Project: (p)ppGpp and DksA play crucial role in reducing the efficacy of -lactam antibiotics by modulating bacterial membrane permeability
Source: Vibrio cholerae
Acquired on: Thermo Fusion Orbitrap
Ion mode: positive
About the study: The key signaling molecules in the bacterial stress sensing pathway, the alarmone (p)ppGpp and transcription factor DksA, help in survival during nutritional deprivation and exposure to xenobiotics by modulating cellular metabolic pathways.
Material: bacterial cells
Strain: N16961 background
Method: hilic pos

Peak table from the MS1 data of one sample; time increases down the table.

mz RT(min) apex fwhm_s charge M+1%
262.9815 7.49 2.9e4 9 - -
282.8970 7.49 2.6e4 12 - -
228.9017 7.49 2.5e4 7 - -
220.9414 7.49 2.4e4 11 - -
290.8843 7.52 7.2e4 7 - -
308.8504 7.52 6.1e4 7 - -
218.9174 7.52 2.4e4 14 - -
348.8688 7.52 2.4e4 11 - -
348.8430 7.52 2.3e4 7 - -
454.8330 7.52 1.9e4 7 - -
392.8328 7.52 1.7e4 7 - -
244.8708 7.52 1.6e4 9 - -
370.8508 7.52 1.2e4 7 - -
80.9539 7.52 1.1e4 14 - -
512.7919 7.52 9.6e3 7 - -
518.8126 7.52 9.5e3 7 - -
186.9181 7.52 9.0e3 7 - -
554.7893 7.52 8.7e3 9 - -
246.8678 7.52 8.2e3 9 - -
242.8786 7.55 5.4e4 12 - -
324.8243 7.55 3.7e4 18 - -
202.8860 7.55 2.6e4 16 - -
138.9384 7.55 2.4e4 28 - -
306.8582 7.55 2.3e4 12 - -
300.8372 7.55 2.2e4 11 - -
350.8481 7.55 1.9e4 12 - -
244.8758 7.55 1.8e4 9 - -
302.8344 7.55 1.5e4 12 - -
372.8301 7.55 1.4e4 9 - -
274.2741 7.55 1.2e4 90 - -
262.8418 7.55 1.1e4 14 - -
364.8169 7.55 1.1e4 12 - -
286.8685 7.55 1.0e4 11 - -
434.8304 7.55 8.9e3 9 - -
202.8920 7.55 8.4e3 21 - -
222.8886 7.55 8.3e3 12 - -
220.8965 7.55 7.6e3 11 - -
328.8662 7.55 7.1e3 18 - -
266.8657 7.58 5.9e4 16 - -
180.9040 7.58 4.8e4 37 - -
200.8939 7.58 4.6e4 28 - -
258.8525 7.58 3.9e4 21 - -
260.8447 7.58 2.4e4 16 - -
358.9800 7.58 1.9e4 215 - -
326.8218 7.58 1.6e4 12 - -
98.9190 7.58 1.3e4 106 - -
194.8729 7.58 1.2e4 16 - -
302.8423 7.58 1.1e4 16 - -
320.8004 7.58 1.1e4 12 - -
340.8557 7.58 1.0e4 16 - -
87.0918 7.58 1.0e4 7 - -
408.8066 7.58 9.0e3 12 - -
532.8073 7.58 8.8e3 12 - -
364.8428 7.58 8.3e3 27 - -
384.7802 7.58 7.9e3 11 - -
444.7833 7.58 7.0e3 11 - -
344.8271 7.58 6.9e3 9 - -
528.7659 7.58 6.7e3 7 - -
196.8700 7.58 6.6e3 14 - -
248.1857 7.58 6.1e3 21 - -
154.1339 7.61 1.7e4 16 - -
300.8631 7.61 1.7e4 21 - -
318.8085 7.61 1.4e4 18 - -
260.8497 7.61 1.4e4 18 - -
382.7828 7.61 1.2e4 14 - -
400.7542 7.61 1.1e4 20 - -
318.8033 7.61 9.2e3 16 - -
322.8322 7.61 8.9e3 30 - -
358.8216 7.61 7.6e3 16 - -
524.7552 7.61 6.5e3 14 - -
87.0442 7.61 6.2e3 30 - -
316.8112 7.64 2.2e4 18 - -
278.8158 7.64 1.8e4 27 - -
108.0557 7.64 1.0e4 101 - -
402.7987 7.64 8.9e3 18 - -
544.7396 7.64 7.9e3 18 - -
278.8809 7.64 7.0e3 37 - -
422.7755 7.64 6.8e3 9 - -
296.8213 7.64 6.6e3 12 - -
162.8995 7.67 4.5e4 53 - -
218.8599 7.67 2.2e4 43 - -
332.7851 7.67 1.9e4 32 - -
399.1446 7.67 1.9e4 23 - -
271.1307 7.67 1.6e4 241 - -
342.7958 7.67 1.3e4 23 - -
336.7744 7.67 1.3e4 25 - -
334.7772 7.67 1.2e4 23 - -
366.8220 7.67 9.3e3 18 - -
221.1384 7.67 9.0e3 124 - -
298.8709 7.67 8.7e3 32 - -
380.7910 7.67 8.0e3 12 - -
486.7811 7.67 7.7e3 18 - -
376.7750 7.67 7.0e3 27 - -
418.7727 7.67 6.6e3 46 - -
247.1653 7.67 6.3e3 39 - -
344.8400 7.67 6.3e3 16 - -
236.8887 7.67 6.0e3 18 - -
127.1231 7.70 2.2e4 57 - -
138.0663 7.70 1.4e4 126 - -
238.8626 7.70 1.4e4 32 - -
220.8574 7.70 5.9e3 32 - -
203.2230 7.73 8.0e4 206 1 15
96.9219 7.73 3.8e4 105 - -
282.8396 7.73 3.2e4 39 - -
276.8187 7.73 2.5e4 27 - -
340.7983 7.73 2.4e4 30 - -
210.8468 7.73 1.4e4 28 - -
234.8913 7.73 1.3e4 39 - -
268.8055 7.73 1.0e4 25 - -
414.7308 7.73 1.0e4 28 - -
270.8026 7.73 9.6e3 35 - -
374.7956 7.73 8.4e3 30 - -
356.8296 7.73 8.3e3 32 - -
496.7338 7.73 7.5e3 16 - -
602.7115 7.73 6.8e3 12 - -
560.7136 7.73 6.7e3 23 - -
79.9899 7.73 6.6e3 21 - -
315.2122 7.73 6.3e3 12 - -
158.9220 7.76 2.7e4 80 - -
111.0554 7.76 2.3e4 80 - -
352.7484 7.76 1.6e4 41 - -
334.7825 7.76 1.3e4 30 - -
276.8239 7.76 1.2e4 36 - -
297.0582 7.76 1.1e4 177 - -
398.7567 7.76 9.9e3 23 - -
116.0529 7.76 7.7e3 209 - -
314.7925 7.76 6.8e3 30 - -
460.7574 7.76 6.1e3 18 - -
390.7439 7.76 5.9e3 16 - -
136.0618 7.79 6.4e4 747 - -
393.2861 7.79 4.2e4 282 - -
274.8265 7.79 3.0e4 44 - -
294.7899 7.79 1.7e4 53 - -
152.8883 7.79 1.1e4 176 - -
564.7553 7.79 8.7e3 20 - -
376.2596 7.79 7.9e3 131 - -
212.8441 7.79 7.7e3 34 - -
284.8378 7.79 7.6e3 28 - -
360.8010 7.79 7.0e3 16 - -
538.7317 7.79 7.0e3 16 - -
476.7312 7.79 6.8e3 23 - -
512.7080 7.79 6.6e3 21 - -
478.7288 7.79 6.5e3 21 - -
107.0857 7.79 6.0e3 9 - -
141.1387 7.82 2.5e4 14 - -
415.2116 7.82 2.4e4 138 - -
316.8370 7.82 1.6e4 46 - -
180.0881 7.82 1.0e4 7 - -
312.7952 7.82 9.6e3 35 - -
473.2648 7.82 8.8e3 96 - -
307.1905 7.82 7.3e3 153 - -
426.6811 7.82 7.2e3 43 - -
444.4049 7.82 6.2e3 85 - -
290.2771 7.82 6.0e3 71 - -
215.2230 7.85 4.2e4 240 - -
432.2382 7.85 3.9e4 176 - -
156.0768 7.85 3.1e4 78 - -
163.0615 7.85 1.4e4 9 - -
318.8163 7.85 1.1e4 34 - -
256.8339 7.85 8.1e3 35 - -
178.0723 7.85 7.4e3 9 - -
227.2230 7.85 7.4e3 131 - -
502.7550 7.85 7.3e3 16 - -
191.1040 7.85 6.5e3 20 - -
366.7250 7.88 1.5e4 92 - -
394.2895 7.88 1.2e4 115 - -
390.7694 7.88 9.2e3 44 - -
278.9555 7.88 9.1e3 108 - -
354.7458 7.88 7.0e3 23 - -
406.7177 7.88 7.0e3 23 - -
218.8660 7.88 6.9e3 53 - -
211.1917 7.88 6.3e3 20 - -
356.7722 7.91 1.6e4 55 - -
348.7591 7.91 1.5e4 51 - -
350.7511 7.91 1.4e4 32 - -
195.1226 7.91 9.0e3 18 - -
352.8136 7.91 7.0e3 20 - -
416.7283 7.91 6.8e3 41 - -
132.1020 7.94 2.2e4 540 - -
152.0918 7.94 2.0e4 9 - -
254.8365 7.94 1.8e4 53 - -
175.1329 7.94 1.6e4 122 - -
284.7794 7.94 1.2e4 71 - -
350.7565 7.94 9.3e3 76 - -
294.8549 7.94 7.8e3 82 - -
394.7465 7.94 6.8e3 51 - -
514.7053 7.94 6.7e3 16 - -
286.7767 7.97 1.2e4 115 - -
452.7048 7.97 7.5e3 30 - -
526.6375 7.97 7.2e3 14 - -
552.6611 7.97 6.8e3 39 - -
578.6852 7.97 6.5e3 27 - -
196.8779 8.00 5.4e4 114 - -
292.7926 8.00 2.4e4 53 - -
292.7979 8.00 1.3e4 323 - -
198.8760 8.00 9.1e3 53 - -
318.8347 8.00 6.6e3 23 - -
300.8117 8.00 6.5e3 46 - -
328.7691 8.03 1.2e4 57 - -
133.1336 8.03 1.2e4 43 - -
